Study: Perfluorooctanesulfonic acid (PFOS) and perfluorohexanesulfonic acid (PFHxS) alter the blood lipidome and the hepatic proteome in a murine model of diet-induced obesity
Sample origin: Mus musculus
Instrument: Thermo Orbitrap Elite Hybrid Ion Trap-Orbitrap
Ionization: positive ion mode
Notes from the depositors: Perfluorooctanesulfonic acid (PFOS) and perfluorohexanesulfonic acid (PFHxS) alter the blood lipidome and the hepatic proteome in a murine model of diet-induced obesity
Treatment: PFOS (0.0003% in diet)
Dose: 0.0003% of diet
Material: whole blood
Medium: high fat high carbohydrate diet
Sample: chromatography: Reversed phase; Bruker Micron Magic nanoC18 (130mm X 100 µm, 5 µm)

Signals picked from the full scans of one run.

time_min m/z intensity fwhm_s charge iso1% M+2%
22.63 675.380 3.0e5 13 1 33 7
22.63 360.176 1.1e5 13 2 31 -
22.63 565.283 9.6e4 16 1 27 4
22.63 609.309 6.3e4 16 1 27 4
22.63 543.301 5.2e4 16 1 25 4
22.63 499.275 3.3e4 13 1 19 -
22.69 521.257 6.2e4 13 1 21 3
22.73 657.367 1.4e5 18 1 29 6
22.73 653.335 9.6e4 16 1 28 5
22.73 648.380 9.5e4 16 1 29 5
22.73 631.353 5.6e4 16 1 27 -
22.78 652.412 2.5e5 18 1 31 6
22.78 635.385 9.3e4 18 1 30 6
23.16 736.433 4.2e5 18 1 34 8
23.16 741.388 3.0e5 18 1 36 8
23.16 382.189 2.0e5 18 2 36 -
23.16 719.406 1.6e5 18 1 33 7
23.16 609.309 1.1e5 18 1 26 -
23.16 565.283 9.8e4 18 1 24 -
23.16 371.198 9.3e4 18 2 35 -
23.16 360.207 8.1e4 18 2 29 -
23.16 587.327 6.9e4 18 1 26 -
23.16 543.301 5.8e4 18 1 24 -
23.16 368.720 5.5e4 18 2 30 -
23.16 521.257 4.8e4 18 1 21 -
23.16 379.711 4.8e4 18 2 33 -
23.16 379.180 3.6e4 18 2 31 -
23.16 610.184 3.6e4 911 1 44 -
23.23 696.437 1.2e5 18 1 32 -
23.23 479.247 1.0e5 22 2 40 -
23.23 457.265 7.4e4 18 2 41 -
23.23 701.393 6.0e4 18 1 31 -
23.23 468.256 5.7e4 22 2 42 -
23.23 465.778 4.5e4 18 2 38 -
23.23 679.411 4.0e4 18 1 34 -
23.23 476.769 3.8e4 22 2 42 -
23.60 404.202 2.0e5 18 2 40 -
23.60 780.458 1.6e5 18 1 35 9
23.60 501.260 1.6e5 18 2 47 -
23.60 479.278 1.3e5 18 2 45 -
23.60 393.211 1.1e5 18 2 35 -
23.60 785.414 1.0e5 18 1 35 8
23.60 490.269 9.5e4 18 2 40 -
23.60 487.791 9.2e4 18 2 46 -
23.60 382.220 8.0e4 18 2 37 -
23.60 498.782 7.8e4 18 2 43 -
23.60 390.733 7.0e4 18 2 37 -
23.60 609.309 6.8e4 22 1 25 -
23.60 401.724 5.4e4 18 2 36 -
23.60 763.432 5.2e4 18 1 42 -
23.60 587.327 4.6e4 18 1 27 -
23.60 631.353 4.5e4 22 1 28 -
23.60 496.304 3.9e4 18 2 41 -
23.60 401.193 3.4e4 18 2 33 -
23.67 740.464 4.2e4 18 1 34 -
23.90 523.273 2.4e5 23 2 49 -
23.90 501.291 2.2e5 23 2 51 -
23.90 509.804 1.6e5 23 2 52 -
23.90 512.282 1.4e5 23 2 46 -
23.90 520.795 1.4e5 23 2 45 -
23.90 518.318 8.0e4 23 2 45 -
23.90 520.264 4.1e4 23 2 53 -
23.98 426.215 1.9e5 18 2 39 -
23.98 412.746 1.0e5 18 2 39 -
23.98 415.224 8.9e4 18 2 39 -
23.98 404.233 8.8e4 18 2 40 -
23.98 423.737 6.9e4 18 2 38 -
23.98 824.484 5.4e4 18 1 37 8
23.98 421.260 3.6e4 18 - - -
24.20 523.304 3.2e5 22 2 51 -
24.20 531.818 2.5e5 22 2 51 -
24.20 534.295 1.9e5 22 2 52 -
24.20 540.331 1.3e5 22 2 50 -
24.20 542.278 5.7e4 22 2 48 -
24.27 545.286 3.4e5 22 2 51 -
24.27 542.808 2.2e5 22 2 50 -
24.35 448.228 1.3e5 18 2 43 -
24.35 434.759 8.5e4 18 2 39 -
24.35 437.237 7.8e4 18 2 28 -
24.35 426.246 6.8e4 18 2 37 -
24.35 445.750 6.5e4 18 2 37 -
24.35 443.273 3.7e4 18 2 36 -
24.57 545.317 4.4e5 23 2 55 -
24.57 567.300 3.9e5 23 2 52 -
24.57 553.831 3.3e5 23 2 56 -
24.57 564.822 2.8e5 23 2 57 -
24.57 556.308 2.7e5 23 2 55 -
24.57 562.344 1.7e5 23 2 55 -
24.57 564.291 6.4e4 23 2 53 -
24.72 470.241 7.6e4 18 2 37 -
24.72 456.773 5.9e4 18 2 36 -
24.72 467.764 4.8e4 18 2 36 -
24.72 448.260 4.4e4 18 2 41 -
24.72 459.250 3.4e4 18 2 42 -
24.72 465.286 3.0e4 18 2 38 -
24.87 567.331 5.8e5 23 2 56 -
24.87 575.844 4.4e5 23 2 57 -
24.87 589.313 4.2e5 23 2 57 -
24.87 586.835 3.8e5 23 2 58 -
24.87 578.322 3.5e5 23 2 55 -
24.87 584.357 2.4e5 23 2 58 -
24.87 586.304 7.2e4 23 2 49 -
25.03 492.254 4.0e4 18 2 38 -
25.03 478.786 3.4e4 18 2 44 -
25.10 589.344 7.5e5 18 2 58 -
25.10 597.857 5.5e5 18 2 58 -
25.10 608.848 4.6e5 18 2 59 -
25.10 611.327 4.5e5 18 2 58 -
25.10 600.335 4.3e5 18 2 58 -
25.10 606.371 2.9e5 18 2 57 -
25.10 608.318 6.5e4 18 2 46 -
25.33 611.357 7.2e5 23 2 62 -
25.33 619.870 5.2e5 23 2 62 -
25.33 630.861 4.3e5 23 2 62 -
25.33 622.348 3.9e5 23 2 62 -
25.33 633.340 3.7e5 23 2 62 -
25.33 630.330 5.7e4 23 2 49 -
25.40 628.383 2.9e5 23 2 60 -
25.63 633.370 6.7e5 23 2 62 -
25.63 641.883 5.1e5 23 2 65 -
25.63 652.874 4.1e5 23 2 65 -
25.63 644.361 3.4e5 23 2 64 -
25.63 655.352 3.0e5 23 2 60 -
25.63 650.397 2.9e5 23 2 63 -
25.63 444.564 4.8e4 18 3 50 -
25.63 652.344 4.0e4 23 2 55 -
25.63 437.237 3.1e4 45 - - -
25.78 473.915 3.8e4 41 3 65 -
25.86 655.383 5.4e5 23 2 66 -
25.86 663.896 4.3e5 23 2 67 -
25.86 674.887 3.3e5 23 2 68 -
25.86 672.409 2.5e5 23 2 69 -
25.86 666.374 2.4e5 23 2 70 -
25.86 677.365 2.1e5 23 2 65 -
25.86 459.240 7.0e4 18 3 63 -
25.86 437.258 4.9e4 18 3 64 -
25.86 444.585 3.1e4 18 3 62 -
25.86 451.913 3.0e4 18 3 57 -
25.93 488.590 4.2e4 23 3 63 -
26.08 677.395 3.3e5 36 2 66 -
26.08 685.909 2.2e5 36 2 72 -
26.08 696.899 1.3e5 41 2 67 -
26.08 694.422 1.1e5 41 2 66 -
26.08 688.386 1.1e5 41 2 58 -
26.08 699.377 6.9e4 41 2 64 -
26.08 451.933 4.3e4 41 3 62 -
26.31 699.409 2.0e5 22 2 72 -
26.31 707.922 1.4e5 22 2 67 -
26.31 718.913 8.4e4 18 2 65 -
26.31 710.400 6.9e4 18 2 66 -
26.31 716.435 6.1e4 22 2 70 -
26.31 466.608 5.1e4 22 3 67 -
26.31 721.391 4.4e4 18 2 67 -
26.50 721.422 1.2e5 23 2 67 -
26.50 729.935 8.1e4 18 2 71 -
26.50 740.926 4.6e4 18 2 67 -
26.50 481.284 4.4e4 41 3 81 -
26.50 732.413 3.3e4 23 2 70 -
26.55 738.448 4.2e4 18 2 69 -
26.74 743.435 6.6e4 17 2 68 -
26.74 751.948 4.7e4 17 2 70 -
26.74 495.959 3.8e4 17 3 78 -
26.92 510.635 3.6e4 32 3 71 -
26.92 765.448 3.5e4 18 2 68 -
33.58 467.102 5.9e4 90 - - -
33.77 377.263 1.8e5 27 - - -
33.85 359.028 9.5e4 75 1 19 16
33.85 415.052 3.5e4 48 1 17 12
34.15 399.245 1.2e5 61 - - -
34.22 427.186 2.8e5 52 1 19 2
34.22 405.204 1.2e5 54 1 16 -
34.22 463.130 3.1e4 30 1 24 15
34.93 506.360 4.0e4 103 - - -
35.18 524.370 6.3e4 103 1 20 -
35.25 485.112 8.9e5 137 1 43 27
35.30 559.131 2.5e5 100 - - -
35.30 561.128 5.3e4 71 - - -
35.45 427.193 7.5e4 11 1 12 -
35.55 409.163 9.1e4 11 1 17 -
35.59 633.149 1.2e5 51 1 44 -
35.59 560.131 1.1e5 69 - - -
36.02 393.286 5.1e4 17 1 16 -
36.02 773.491 3.7e4 17 - - -
36.08 376.259 5.7e6 22 1 25 3
36.08 398.241 2.7e6 22 1 25 2
36.21 356.070 7.0e5 121 - - -
36.27 411.094 3.6e5 97 1 31 16
36.27 486.113 2.6e5 83 - - -
36.27 487.110 1.4e5 70 1 15 4
36.27 560.132 1.0e5 195 - - -
36.32 561.128 5.3e4 198 - - -
36.48 513.230 5.1e4 11 1 17 -
36.53 411.122 3.0e4 18 1 25 -
36.64 409.175 1.6e6 14 1 21 2
36.64 387.193 1.1e6 11 1 21 2
36.72 453.173 5.8e4 12 - - -
36.77 437.193 2.0e5 16 1 23 -
36.77 415.212 3.6e4 16 - - -
36.84 413.073 7.8e4 45 1 15 10
37.12 539.210 5.1e5 13 1 26 4
